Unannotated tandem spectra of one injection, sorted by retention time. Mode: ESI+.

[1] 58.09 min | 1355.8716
peak 580.282 / 9 | peak 642.637 / 4 | peak 666.827 / 62 | peak 751.029 / 11 | peak 760.704 / 35 | peak 786.754 / 100 | peak 787.729 / 44 | peak 792.789 / 26 | peak 800.810 / 13 | peak 814.628 / 6 | peak 829.057 / 9 | peak 843.213 / 26 | peak 948.661 / 4 | peak 958.622 / 15 | peak 1065.247 / 32 | peak 1153.059 / 26 | peak 1193.412 / 5 | peak 1230.009 / 29 | peak 1277.917 / 12 | peak 1297.170 / 47 | peak 1337.809 / 42.

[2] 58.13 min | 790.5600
peak 184.073 / 100 | peak 185.076 / 39 | peak 186.077 / 38 | peak 187.080 / 9 | peak 605.549 / 14.

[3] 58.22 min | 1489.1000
peak 603.616 / 100 | peak 604.655 / 91 | peak 744.569 / 76 | peak 745.640 / 61.

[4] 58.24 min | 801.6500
peak 184.043 / 100 | peak 618.565 / 5 | peak 742.640 / 20 | peak 783.738 / 33.

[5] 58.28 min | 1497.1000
peak 363.374 / 12 | peak 364.393 / 9 | peak 390.350 / 27 | peak 391.364 / 8 | peak 486.491 / 4 | peak 603.668 / 100 | peak 604.630 / 86 | peak 611.805 / 6 | peak 612.752 / 11 | peak 629.661 / 61 | peak 630.617 / 58 | peak 642.139 / 5 | peak 726.630 / 17 | peak 727.644 / 22 | peak 734.687 / 15 | peak 735.747 / 18 | peak 736.740 / 10 | peak 744.654 / 71 | peak 745.711 / 55 | peak 746.914 / 4 | peak 749.823 / 6 | peak 751.357 / 11 | peak 752.654 / 73 | peak 753.662 / 67 | peak 754.299 / 5 | peak 760.696 / 6 | peak 761.738 / 24 | peak 762.720 / 24 | peak 770.627 / 40 | peak 771.757 / 47 | peak 775.738 / 5 | peak 783.698 / 5 | peak 993.031 / 10 | peak 993.953 / 22.

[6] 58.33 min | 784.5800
peak 184.054 / 100 | peak 600.611 / 4 | peak 642.680 / 10 | peak 643.645 / 55 | peak 724.591 / 22 | peak 725.583 / 17 | peak 726.623 / 4.

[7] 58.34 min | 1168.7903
peak 336.299 / 17 | peak 553.398 / 8 | peak 566.379 / 9 | peak 580.479 / 5 | peak 603.311 / 32 | peak 611.893 / 11 | peak 630.912 / 4 | peak 642.376 / 13 | peak 665.094 / 5 | peak 682.771 / 44 | peak 786.617 / 4 | peak 827.073 / 12 | peak 832.727 / 10 | peak 844.901 / 26 | peak 1006.783 / 100 | peak 1019.654 / 12 | peak 1087.919 / 8 | peak 1091.155 / 15 | peak 1109.994 / 25 | peak 1117.967 / 11 | peak 1149.496 / 17 | peak 1150.977 / 66 | peak 1168.792 / 21.

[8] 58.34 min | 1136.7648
peak 446.371 / 23 | peak 508.471 / 16 | peak 509.157 / 6 | peak 525.546 / 8 | peak 538.659 / 4 | peak 632.811 / 17 | peak 649.729 / 29 | peak 650.830 / 61 | peak 655.596 / 15 | peak 656.612 / 8 | peak 747.479 / 8 | peak 760.669 / 6 | peak 803.757 / 17 | peak 812.619 / 23 | peak 951.052 / 22 | peak 974.958 / 20 | peak 1020.753 / 24 | peak 1039.982 / 8 | peak 1062.826 / 14 | peak 1118.873 / 100 | peak 1119.651 / 11.

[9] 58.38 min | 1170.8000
peak 282.255 / 24 | peak 311.320 / 43 | peak 318.351 / 33 | peak 455.310 / 23 | peak 525.179 / 19 | peak 549.332 / 11 | peak 558.705 / 7 | peak 567.357 / 8 | peak 584.515 / 17 | peak 585.300 / 23 | peak 609.261 / 59 | peak 612.685 / 23 | peak 664.784 / 29 | peak 665.847 / 28 | peak 682.744 / 23 | peak 683.772 / 45 | peak 684.760 / 100 | peak 708.872 / 18 | peak 741.188 / 12 | peak 761.661 / 10 | peak 769.446 / 14 | peak 771.447 / 11 | peak 786.975 / 23 | peak 787.894 / 23 | peak 809.310 / 32 | peak 829.140 / 29 | peak 836.962 / 22 | peak 845.791 / 12 | peak 859.633 / 19 | peak 930.493 / 10 | peak 943.884 / 37 | peak 978.500 / 10 | peak 998.543 / 36 | peak 1009.528 / 62 | peak 1093.989 / 24 | peak 1153.075 / 16.

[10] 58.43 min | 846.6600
peak 184.070 / 25 | peak 508.512 / 5 | peak 587.772 / 4 | peak 659.789 / 14 | peak 660.761 / 19 | peak 661.712 / 100 | peak 787.764 / 14 | peak 828.853 / 10.

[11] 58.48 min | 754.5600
peak 98.909 / 4 | peak 111.087 / 4 | peak 146.982 / 12 | peak 184.073 / 22 | peak 327.407 / 5 | peak 363.288 / 54 | peak 364.291 / 100 | peak 365.295 / 64 | peak 390.276 / 12 | peak 391.279 / 15 | peak 392.282 / 7 | peak 549.482 / 7 | peak 571.476 / 6 | peak 571.977 / 4 | peak 613.510 / 8 | peak 668.156 / 5 | peak 700.875 / 5 | peak 716.046 / 4 | peak 729.471 / 7.

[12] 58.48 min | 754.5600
peak 363.364 / 19 | peak 364.346 / 35 | peak 365.352 / 21 | peak 390.361 / 65 | peak 391.341 / 100 | peak 392.341 / 55 | peak 613.664 / 8 | peak 695.643 / 5 | peak 736.700 / 34.

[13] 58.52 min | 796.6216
peak 184.059 / 100 | peak 184.874 / 6 | peak 613.628 / 12 | peak 654.739 / 7 | peak 655.692 / 54 | peak 737.634 / 59.

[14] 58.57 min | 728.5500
peak 339.393 / 4 | peak 363.346 / 18 | peak 364.303 / 97 | peak 365.287 / 100 | peak 366.253 / 38 | peak 389.289 / 5 | peak 390.302 / 15 | peak 391.323 / 12 | peak 392.280 / 5 | peak 587.624 / 30 | peak 709.636 / 17 | peak 710.614 / 28.

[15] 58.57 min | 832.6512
peak 124.999 / 8 | peak 146.982 / 11 | peak 184.073 / 100 | peak 185.077 / 14 | peak 186.078 / 6 | peak 246.088 / 14 | peak 396.362 / 16 | peak 494.341 / 5.

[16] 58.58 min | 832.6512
peak 184.105 / 17 | peak 246.151 / 14 | peak 355.182 / 16 | peak 468.312 / 7 | peak 494.426 / 54 | peak 645.711 / 4 | peak 646.665 / 5 | peak 647.778 / 38 | peak 649.701 / 17 | peak 691.656 / 7 | peak 773.606 / 100 | peak 774.766 / 40 | peak 789.605 / 5 | peak 814.817 / 32 | peak 815.788 / 7.

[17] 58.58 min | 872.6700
peak 184.145 / 21 | peak 294.185 / 5 | peak 296.186 / 5 | peak 310.290 / 5 | peak 311.338 / 4 | peak 508.484 / 14 | peak 605.665 / 14 | peak 606.755 / 4 | peak 612.798 / 6 | peak 613.758 / 11 | peak 686.785 / 11 | peak 687.747 / 100 | peak 689.444 / 6 | peak 786.736 / 22 | peak 787.806 / 14 | peak 812.633 / 8 | peak 813.735 / 8 | peak 814.815 / 30 | peak 828.755 / 4 | peak 854.776 / 25 | peak 855.878 / 7 | peak 872.682 / 8.

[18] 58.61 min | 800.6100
peak 184.023 / 100 | peak 638.721 / 31.

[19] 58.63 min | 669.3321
peak 277.274 / 7 | peak 295.252 / 86 | peak 340.072 / 31 | peak 650.637 / 27 | peak 652.230 / 100.

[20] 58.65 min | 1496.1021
peak 106.895 / 6 | peak 129.958 / 4 | peak 148.984 / 5 | peak 154.939 / 4 | peak 184.073 / 100 | peak 185.077 / 11 | peak 244.801 / 5 | peak 310.286 / 4 | peak 349.905 / 5 | peak 363.291 / 7 | peak 371.455 / 5 | peak 551.463 / 5 | peak 576.286 / 5 | peak 603.518 / 9 | peak 629.552 / 14 | peak 747.516 / 5 | peak 784.573 / 4 | peak 786.649 / 5 | peak 895.292 / 5 | peak 1157.446 / 7 | peak 1187.101 / 6 | peak 1268.435 / 5.

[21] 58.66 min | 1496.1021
peak 363.331 / 6 | peak 364.345 / 7 | peak 390.411 / 5 | peak 603.674 / 23 | peak 629.653 / 100 | peak 726.669 / 31 | peak 744.709 / 14 | peak 752.618 / 11 | peak 769.861 / 7 | peak 770.686 / 62 | peak 776.822 / 4 | peak 993.069 / 16.

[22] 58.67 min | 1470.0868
peak 339.382 / 4 | peak 363.307 / 5 | peak 364.263 / 20 | peak 365.294 / 6 | peak 603.582 / 69 | peak 604.584 / 96 | peak 605.608 / 48 | peak 629.637 / 100 | peak 630.586 / 6 | peak 702.623 / 14 | peak 726.722 / 20 | peak 727.645 / 23 | peak 728.657 / 23 | peak 744.524 / 29 | peak 745.595 / 47 | peak 746.547 / 27 | peak 768.892 / 4 | peak 770.609 / 89 | peak 967.037 / 5 | peak 967.785 / 8 | peak 968.927 / 8 | peak 992.857 / 10.

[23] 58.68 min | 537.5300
peak 253.282 / 6 | peak 281.311 / 100 | peak 282.258 / 22 | peak 299.303 / 32 | peak 309.340 / 6 | peak 504.139 / 6 | peak 519.601 / 16 | peak 520.292 / 14.

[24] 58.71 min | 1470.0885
peak 363.348 / 7 | peak 364.307 / 18 | peak 578.609 / 5 | peak 603.608 / 96 | peak 604.643 / 100 | peak 627.577 / 5 | peak 726.621 / 37 | peak 727.666 / 35 | peak 744.670 / 51 | peak 745.625 / 57 | peak 753.748 / 5 | peak 768.722 / 5 | peak 770.790 / 5 | peak 967.059 / 8 | peak 967.911 / 16.

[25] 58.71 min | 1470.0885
peak 363.385 / 7 | peak 364.316 / 13 | peak 577.732 / 4 | peak 585.598 / 5 | peak 603.585 / 100 | peak 604.479 / 5 | peak 627.661 / 6 | peak 629.670 / 5 | peak 726.570 / 50 | peak 744.624 / 74 | peak 966.443 / 6 | peak 967.056 / 8.

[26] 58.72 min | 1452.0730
peak 363.367 / 15 | peak 364.259 / 46 | peak 365.283 / 14 | peak 486.397 / 4 | peak 585.548 / 13 | peak 586.576 / 7 | peak 708.711 / 5 | peak 718.705 / 7 | peak 719.819 / 4 | peak 726.590 / 100 | peak 727.598 / 86 | peak 734.629 / 7 | peak 735.769 / 6 | peak 812.725 / 4 | peak 948.887 / 13 | peak 949.958 / 33.

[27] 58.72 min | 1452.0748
peak 363.372 / 11 | peak 364.294 / 24 | peak 585.608 / 10 | peak 726.591 / 100 | peak 734.696 / 4 | peak 948.946 / 18.

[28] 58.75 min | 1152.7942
peak 282.340 / 9 | peak 388.214 / 10 | peak 426.505 / 5 | peak 550.707 / 6 | peak 601.231 / 4 | peak 605.871 / 5 | peak 630.722 / 9 | peak 646.808 / 12 | peak 647.851 / 15 | peak 648.754 / 69 | peak 664.713 / 48 | peak 665.819 / 100 | peak 666.819 / 91 | peak 669.604 / 10 | peak 786.865 / 5 | peak 810.675 / 9 | peak 826.918 / 9 | peak 828.702 / 14 | peak 980.990 / 7 | peak 986.088 / 9 | peak 989.074 / 4 | peak 990.932 / 48 | peak 1088.091 / 8 | peak 1134.889 / 31.

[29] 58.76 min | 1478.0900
peak 363.308 / 14 | peak 364.252 / 21 | peak 390.261 / 35 | peak 486.377 / 6 | peak 585.743 / 5 | peak 591.677 / 8 | peak 592.740 / 10 | peak 593.744 / 4 | peak 603.686 / 8 | peak 604.758 / 8 | peak 605.504 / 7 | peak 611.574 / 13 | peak 718.668 / 80 | peak 719.807 / 5 | peak 720.682 / 5 | peak 726.600 / 55 | peak 732.720 / 12 | peak 733.846 / 6 | peak 734.715 / 20 | peak 744.662 / 16 | peak 745.685 / 9 | peak 746.720 / 9 | peak 752.616 / 100 | peak 758.853 / 5 | peak 759.700 / 6 | peak 760.645 / 67 | peak 761.531 / 4 | peak 774.801 / 17 | peak 943.817 / 7 | peak 948.950 / 5 | peak 974.884 / 28 | peak 1419.188 / 8.

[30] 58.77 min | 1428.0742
peak 363.323 / 11 | peak 364.264 / 46 | peak 390.334 / 9 | peak 561.616 / 10 | peak 585.659 / 16 | peak 702.598 / 58 | peak 703.565 / 5 | peak 708.745 / 5 | peak 726.653 / 100 | peak 752.619 / 16 | peak 924.904 / 14 | peak 949.015 / 11 | peak 974.965 / 10.

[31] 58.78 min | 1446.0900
peak 364.197 / 9 | peak 603.656 / 100 | peak 629.573 / 33 | peak 702.595 / 25 | peak 744.614 / 64 | peak 770.678 / 15 | peak 966.928 / 6 | peak 992.980 / 5.

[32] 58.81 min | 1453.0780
peak 363.404 / 11 | peak 364.368 / 25 | peak 365.364 / 11 | peak 390.407 / 47 | peak 391.268 / 16 | peak 561.690 / 11 | peak 562.679 / 8 | peak 611.695 / 14 | peak 612.722 / 14 | peak 684.829 / 4 | peak 702.649 / 34 | peak 703.672 / 32 | peak 720.794 / 4 | peak 726.479 / 5 | peak 727.774 / 16 | peak 728.675 / 5 | peak 729.816 / 8 | peak 734.938 / 8 | peak 735.807 / 5 | peak 752.648 / 100 | peak 753.773 / 90 | peak 950.011 / 4 | peak 951.199 / 8 | peak 952.052 / 18 | peak 975.090 / 6 | peak 975.992 / 19 | peak 1001.958 / 7.

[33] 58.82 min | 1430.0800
peak 340.305 / 5 | peak 363.436 / 13 | peak 364.289 / 44 | peak 365.294 / 23 | peak 366.390 / 9 | peak 390.233 / 10 | peak 391.371 / 7 | peak 486.280 / 5 | peak 561.592 / 8 | peak 562.665 / 10 | peak 563.620 / 9 | peak 585.668 / 6 | peak 586.708 / 10 | peak 587.739 / 8 | peak 677.715 / 9 | peak 702.613 / 28 | peak 703.636 / 41 | peak 704.593 / 30 | peak 709.775 / 6 | peak 726.649 / 59 | peak 727.603 / 100 | peak 728.601 / 50 | peak 752.832 / 5 | peak 753.701 / 7 | peak 754.494 / 11 | peak 925.206 / 8 | peak 926.019 / 11 | peak 926.998 / 14 | peak 949.900 / 17 | peak 950.909 / 14 | peak 976.039 / 11.

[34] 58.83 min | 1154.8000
peak 298.338 / 8 | peak 306.191 / 10 | peak 337.100 / 15 | peak 375.302 / 5 | peak 426.413 / 19 | peak 445.248 / 6 | peak 526.518 / 9 | peak 540.460 / 5 | peak 542.191 / 9 | peak 551.397 / 23 | peak 568.246 / 10 | peak 577.693 / 8 | peak 594.399 / 8 | peak 665.823 / 6 | peak 666.725 / 25 | peak 668.319 / 31 | peak 668.995 / 40 | peak 729.351 / 11 | peak 740.854 / 5 | peak 764.486 / 10 | peak 787.709 / 17 | peak 811.958 / 7 | peak 812.784 / 11 | peak 813.788 / 61 | peak 816.886 / 18 | peak 827.677 / 6 | peak 830.777 / 11 | peak 982.787 / 10 | peak 992.257 / 9 | peak 992.896 / 33 | peak 993.913 / 5 | peak 1050.815 / 13 | peak 1094.072 / 14 | peak 1095.924 / 12 | peak 1124.953 / 5 | peak 1136.857 / 100.

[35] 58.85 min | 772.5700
peak 184.043 / 32 | peak 185.052 / 6 | peak 629.719 / 8 | peak 630.741 / 17 | peak 631.635 / 100 | peak 632.299 / 4.

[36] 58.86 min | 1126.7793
peak 300.893 / 18 | peak 369.210 / 10 | peak 403.466 / 8 | peak 420.285 / 9 | peak 421.397 / 20 | peak 439.145 / 7 | peak 456.358 / 11 | peak 480.522 / 36 | peak 498.517 / 100 | peak 523.331 / 19 | peak 524.267 / 14 | peak 539.380 / 14 | peak 566.452 / 16 | peak 621.659 / 16 | peak 638.868 / 8 | peak 640.917 / 67 | peak 802.863 / 17 | peak 813.697 / 38 | peak 860.658 / 16 | peak 886.150 / 19 | peak 964.685 / 42 | peak 971.130 / 4 | peak 1067.856 / 26 | peak 1068.840 / 27 | peak 1085.407 / 20 | peak 1094.474 / 25 | peak 1109.090 / 91.

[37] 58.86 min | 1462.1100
peak 577.687 / 7 | peak 603.677 / 8 | peak 617.694 / 10 | peak 618.694 / 12 | peak 619.730 / 12 | peak 704.605 / 5 | peak 718.626 / 100 | peak 732.659 / 12 | peak 744.684 / 94 | peak 758.671 / 16 | peak 759.767 / 15 | peak 760.664 / 17 | peak 829.863 / 4 | peak 927.522 / 5 | peak 1403.207 / 6.

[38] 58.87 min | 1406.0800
peak 339.295 / 13 | peak 340.228 / 8 | peak 364.223 / 35 | peak 365.266 / 14 | peak 390.307 / 18 | peak 391.308 / 10 | peak 561.525 / 10 | peak 562.673 / 17 | peak 563.672 / 9 | peak 702.633 / 66 | peak 703.646 / 100 | peak 704.711 / 42 | peak 924.982 / 6 | peak 925.884 / 20 | peak 926.937 / 16 | peak 952.011 / 5 | peak 952.788 / 7.

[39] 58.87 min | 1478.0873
peak 363.314 / 13 | peak 364.336 / 37 | peak 390.361 / 41 | peak 391.338 / 14 | peak 611.763 / 9 | peak 612.675 / 15 | peak 613.719 / 8 | peak 702.786 / 7 | peak 718.673 / 31 | peak 719.639 / 42 | peak 720.717 / 99 | peak 721.666 / 7 | peak 726.696 / 36 | peak 727.693 / 36 | peak 728.699 / 32 | peak 733.713 / 8 | peak 734.802 / 25 | peak 735.728 / 10 | peak 736.774 / 7 | peak 744.766 / 11 | peak 745.820 / 21 | peak 746.812 / 11 | peak 752.600 / 44 | peak 753.644 / 45 | peak 754.638 / 30 | peak 760.672 / 100 | peak 761.646 / 48 | peak 762.702 / 9 | peak 774.745 / 12 | peak 775.615 / 8 | peak 778.728 / 12 | peak 902.569 / 7 | peak 943.713 / 22 | peak 975.079 / 9 | peak 976.063 / 19 | peak 976.923 / 21.

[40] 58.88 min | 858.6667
peak 106.894 / 8 | peak 107.919 / 5 | peak 115.927 / 6 | peak 126.896 / 5 | peak 166.916 / 5 | peak 184.049 / 6 | peak 184.073 / 100 | peak 195.015 / 5 | peak 246.088 / 12 | peak 261.210 / 7 | peak 286.936 / 5 | peak 319.830 / 5 | peak 398.921 / 5 | peak 532.570 / 5 | peak 614.902 / 6 | peak 673.611 / 6 | peak 675.541 / 12 | peak 761.384 / 5 | peak 822.875 / 8.

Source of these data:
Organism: Homo sapiens
Mass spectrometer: LTQ Orbitrap Velos
Study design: Lipidomics of primary human airway epithelial cells infected with recombinant icMERS-CoV or mock-treated, sampled over a 0 to 48 h time course. The design compares infected with time-matched mock cells to define the host lipid response.
Time: 0 h
Treatment: icMERS-CoV infection
Extract: MPLEx chloroform/methanol, lipid phase
Material: primary human airway epithelial cells
Method: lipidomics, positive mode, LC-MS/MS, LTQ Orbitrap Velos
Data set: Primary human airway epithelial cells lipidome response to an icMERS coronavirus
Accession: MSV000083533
